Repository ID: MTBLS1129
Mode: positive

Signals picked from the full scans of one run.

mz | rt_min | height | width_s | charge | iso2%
199.187 | 10.55 | 3.7e3 | 13 | - | -
185.114 | 10.55 | 9.5e3 | 69 | - | -
245.099 | 10.57 | 5.7e3 | 4 | - | -
337.103 | 10.57 | 4.0e3 | 3 | - | -
229.140 | 10.57 | 1.7e4 | 5 | - | -
316.928 | 10.57 | 5.9e3 | 3 | - | -
444.330 | 10.57 | 3.6e3 | 16 | 1 | -
359.239 | 10.58 | 1.9e4 | 3 | 1 | -
145.263 | 10.58 | 1.8e4 | 1 | - | -
149.929 | 10.58 | 1.5e4 | 2 | - | -
121.966 | 10.58 | 1.4e4 | 2 | - | -
326.875 | 10.58 | 9.3e3 | 3 | - | -
488.356 | 10.58 | 6.8e3 | 15 | 1 | -
123.963 | 10.58 | 6.7e3 | 2 | - | -
301.073 | 10.58 | 6.5e3 | 3 | - | -
62.930 | 10.58 | 4.8e3 | 2 | - | -
437.195 | 10.58 | 4.6e3 | 1 | 1 | -
333.151 | 10.58 | 4.2e3 | 3 | - | -
318.928 | 10.58 | 3.7e3 | 2 | - | -
669.418 | 10.58 | 2.3e4 | 2 | 1 | -
576.410 | 10.58 | 1.5e4 | 3 | - | -
532.383 | 10.58 | 1.4e4 | 6 | - | -
236.070 | 10.58 | 1.4e4 | 4 | - | -
447.902 | 10.58 | 1.1e4 | 3 | - | -
177.112 | 10.58 | 5.8e3 | 8 | - | -
191.128 | 10.58 | 5.6e3 | 3 | - | -
515.889 | 10.58 | 4.4e3 | 2 | 2 | -
583.875 | 10.58 | 3.9e3 | 2 | - | -
651.858 | 10.58 | 3.7e3 | 2 | - | -
719.848 | 10.58 | 3.6e3 | 2 | - | -
379.915 | 10.58 | 3.5e3 | 3 | - | -
148.086 | 10.59 | 1.7e4 | 3 | - | -
620.435 | 10.59 | 1.3e4 | 3 | 1 | -
713.441 | 10.59 | 1.0e4 | 2 | 1 | -
189.112 | 10.59 | 9.5e3 | 4 | - | -
664.461 | 10.59 | 8.0e3 | 3 | 1 | -
206.138 | 10.59 | 7.4e3 | 2 | - | -
162.103 | 10.59 | 7.1e3 | 16 | - | -
190.108 | 10.59 | 4.4e3 | 17 | - | -
163.097 | 10.59 | 1.6e4 | 6 | - | -
352.895 | 10.59 | 5.9e3 | 2 | - | -
213.112 | 10.59 | 5.2e3 | 2 | - | -
432.167 | 10.60 | 2.2e4 | 1 | - | -
964.529 | 10.60 | 2.1e4 | 1 | - | -
896.546 | 10.60 | 1.6e4 | 2 | 1 | -
749.509 | 10.60 | 1.4e4 | 2 | - | -
344.300 | 10.60 | 1.2e4 | 2 | - | -
755.538 | 10.60 | 1.0e4 | 2 | - | -
790.556 | 10.60 | 8.8e3 | 3 | - | -
729.589 | 10.60 | 8.0e3 | 1 | - | -
770.613 | 10.60 | 2.3e4 | 2 | 1 | -
385.898 | 10.60 | 2.1e4 | 1 | - | -
718.574 | 10.60 | 2.0e4 | 1 | - | -
774.611 | 10.60 | 1.6e4 | 2 | - | -
362.885 | 10.60 | 1.6e4 | 1 | - | -
328.896 | 10.60 | 1.5e4 | 2 | - | -
411.773 | 10.60 | 1.5e4 | 2 | 2 | -
752.056 | 10.60 | 1.4e4 | 1 | - | -
736.585 | 10.60 | 1.4e4 | 2 | - | -
751.539 | 10.60 | 1.3e4 | 1 | - | -
399.977 | 10.60 | 1.3e4 | 1 | - | -
234.883 | 10.60 | 1.3e4 | 2 | - | -
751.047 | 10.60 | 1.3e4 | 1 | - | -
797.623 | 10.60 | 1.3e4 | 2 | - | -
974.494 | 10.60 | 1.3e4 | 1 | - | -
742.534 | 10.60 | 1.2e4 | 2 | - | -
769.552 | 10.60 | 1.1e4 | 2 | - | -
822.642 | 10.60 | 1.0e4 | 2 | - | -
805.078 | 10.60 | 9.0e3 | 1 | - | -
838.627 | 10.60 | 8.0e3 | 1 | - | -
295.165 | 10.60 | 7.9e3 | 3 | - | -
830.565 | 10.60 | 7.7e3 | 2 | - | -
383.784 | 10.60 | 7.0e3 | 2 | - | -
828.538 | 10.60 | 6.4e3 | 1 | - | -
599.502 | 10.60 | 6.2e3 | 3 | - | -
801.522 | 10.60 | 5.5e3 | 1 | - | -
738.530 | 10.60 | 4.0e3 | 2 | - | -
143.981 | 10.61 | 2.0e4 | 2 | - | -
339.221 | 10.61 | 1.7e4 | 2 | - | -
456.758 | 10.61 | 1.6e4 | 2 | - | -
473.735 | 10.61 | 1.6e4 | 2 | - | -
331.844 | 10.61 | 1.6e4 | 2 | - | -
750.530 | 10.61 | 1.6e4 | 2 | - | -
395.760 | 10.61 | 1.6e4 | 2 | 2 | -
336.217 | 10.61 | 1.4e4 | 2 | - | -
346.254 | 10.61 | 1.4e4 | 2 | - | -
490.809 | 10.61 | 1.4e4 | 3 | - | -
401.768 | 10.61 | 1.3e4 | 1 | - | -
216.950 | 10.61 | 1.2e4 | 2 | - | -
776.554 | 10.61 | 1.1e4 | 2 | - | -
381.738 | 10.61 | 1.0e4 | 2 | - | -
469.769 | 10.61 | 1.0e4 | 2 | - | -
451.745 | 10.61 | 8.8e3 | 2 | - | -
380.257 | 10.61 | 8.7e3 | 2 | - | -
753.543 | 10.61 | 8.5e3 | 2 | - | -
973.485 | 10.61 | 7.5e3 | 1 | - | -
316.913 | 10.61 | 7.1e3 | 2 | - | -
394.747 | 10.61 | 6.7e3 | 2 | - | -
360.848 | 10.61 | 6.7e3 | 3 | - | -
364.265 | 10.61 | 5.9e3 | 2 | - | -
486.740 | 10.61 | 5.6e3 | 2 | - | -
716.514 | 10.61 | 5.6e3 | 1 | - | -
410.765 | 10.61 | 5.1e3 | 2 | - | -
398.339 | 10.61 | 5.0e3 | 1 | - | -
313.205 | 10.61 | 5.0e3 | 1 | - | -
388.829 | 10.61 | 4.6e3 | 3 | - | -
102.954 | 10.61 | 4.5e3 | 3 | - | -
852.671 | 10.61 | 4.5e3 | 2 | - | -
407.759 | 10.61 | 2.2e4 | 2 | 2 | -
627.533 | 10.61 | 2.1e4 | 3 | 1 | -
408.773 | 10.61 | 1.8e4 | 2 | - | -
242.913 | 10.61 | 1.7e4 | 3 | - | -
299.887 | 10.61 | 1.4e4 | 3 | - | -
472.737 | 10.61 | 1.3e4 | 2 | 2 | -
463.262 | 10.61 | 1.3e4 | 2 | - | -
167.987 | 10.61 | 1.3e4 | 2 | - | -
481.232 | 10.61 | 1.1e4 | 2 | - | -
347.822 | 10.61 | 1.1e4 | 3 | - | -
265.900 | 10.61 | 1.1e4 | 2 | - | -
425.309 | 10.61 | 1.1e4 | 2 | - | -
173.928 | 10.61 | 9.5e3 | 6 | - | -
463.757 | 10.61 | 9.2e3 | 3 | - | -
502.289 | 10.61 | 9.2e3 | 2 | - | -
223.987 | 10.61 | 8.7e3 | 6 | - | -
523.211 | 10.61 | 8.0e3 | 2 | - | -
403.761 | 10.61 | 7.7e3 | 2 | - | -
601.520 | 10.61 | 7.3e3 | 2 | - | -
925.509 | 10.61 | 7.0e3 | 3 | - | -
494.242 | 10.61 | 6.7e3 | 2 | - | -
414.775 | 10.61 | 6.4e3 | 2 | - | -
406.791 | 10.61 | 6.4e3 | 2 | - | -
132.902 | 10.61 | 5.0e3 | 3 | - | -
163.989 | 10.62 | 2.2e4 | 3 | - | -
124.956 | 10.62 | 2.1e4 | 4 | - | -
603.531 | 10.62 | 1.7e4 | 3 | 1 | -
303.883 | 10.62 | 1.1e4 | 6 | - | -
605.544 | 10.62 | 7.6e3 | 3 | - | -
306.888 | 10.62 | 5.5e3 | 3 | - | -
325.869 | 10.62 | 5.0e3 | 12 | - | -
434.306 | 10.62 | 5.0e3 | 2 | - | -
312.917 | 10.62 | 4.9e3 | 3 | - | -
476.304 | 10.62 | 4.6e3 | 3 | - | -
182.961 | 10.62 | 1.4e4 | 1 | - | -
605.552 | 10.62 | 7.9e3 | 3 | - | -
100.509 | 10.62 | 5.8e3 | 5 | - | -
466.216 | 10.62 | 4.4e3 | 1 | - | -
263.885 | 10.62 | 4.4e3 | 3 | - | -
490.223 | 10.62 | 3.2e3 | 2 | - | -
91.504 | 10.63 | 1.4e4 | 5 | - | -
99.512 | 10.63 | 1.1e4 | 5 | - | -
127.966 | 10.63 | 8.4e3 | 6 | - | -
117.958 | 10.63 | 6.1e3 | 6 | - | -
184.985 | 10.63 | 5.6e3 | 7 | - | -
245.914 | 10.63 | 5.4e3 | 5 | - | -
69.994 | 10.63 | 4.9e3 | 5 | - | -
204.888 | 10.63 | 4.5e3 | 4 | - | -
118.064 | 10.63 | 1.4e4 | 11 | - | -
133.927 | 10.63 | 1.4e4 | 3 | - | -
186.955 | 10.63 | 1.3e4 | 6 | - | -
126.955 | 10.63 | 1.2e4 | 34 | - | -
238.943 | 10.63 | 1.0e4 | 2 | - | -
197.914 | 10.63 | 9.6e3 | 3 | - | -
156.982 | 10.63 | 8.3e3 | 5 | - | -
129.950 | 10.63 | 7.9e3 | 3 | - | -
231.138 | 10.63 | 7.4e3 | 3 | - | -
108.961 | 10.63 | 5.7e3 | 7 | - | -
296.859 | 10.63 | 5.1e3 | 3 | - | -
213.888 | 10.63 | 4.7e3 | 2 | - | -
190.107 | 10.63 | 3.6e3 | 4 | - | -
175.095 | 10.63 | 3.2e3 | 4 | - | -
115.962 | 10.64 | 1.7e4 | 7 | - | -
125.082 | 10.64 | 1.5e4 | 6 | - | -
278.891 | 10.64 | 1.3e4 | 6 | - | -
149.082 | 10.64 | 8.7e3 | 6 | - | -
231.904 | 10.64 | 7.7e3 | 3 | - | -
237.862 | 10.64 | 7.1e3 | 3 | - | -
243.919 | 10.64 | 6.4e3 | 5 | - | -
245.910 | 10.64 | 6.1e3 | 4 | - | -
201.974 | 10.64 | 5.7e3 | 3 | - | -
101.949 | 10.64 | 5.6e3 | 8 | - | -
209.939 | 10.64 | 5.4e3 | 6 | - | -
256.951 | 10.64 | 4.9e3 | 4 | - | -
293.856 | 10.64 | 4.2e3 | 4 | - | -
342.842 | 10.64 | 3.3e3 | 3 | - | -
184.002 | 10.64 | 2.0e4 | 9 | - | -
68.993 | 10.64 | 1.2e4 | 18 | - | -
272.933 | 10.64 | 9.6e3 | 3 | - | -
98.512 | 10.64 | 8.3e3 | 21 | - | -
154.004 | 10.64 | 6.7e3 | 15 | - | -
262.912 | 10.64 | 4.7e3 | 2 | - | -
294.862 | 10.64 | 3.9e3 | 4 | - | -
258.887 | 10.65 | 1.3e4 | 9 | - | -
136.462 | 10.65 | 5.0e3 | 9 | - | -
61.008 | 10.66 | 1.2e4 | 8 | - | -
73.532 | 10.66 | 5.4e3 | 10 | - | -
216.950 | 10.66 | 3.4e3 | 2 | - | -
149.955 | 10.66 | 8.1e3 | 8 | - | -
231.907 | 10.66 | 6.4e3 | 4 | - | -
275.888 | 10.67 | 1.9e4 | 9 | - | -
111.010 | 10.67 | 3.2e3 | 6 | - | -
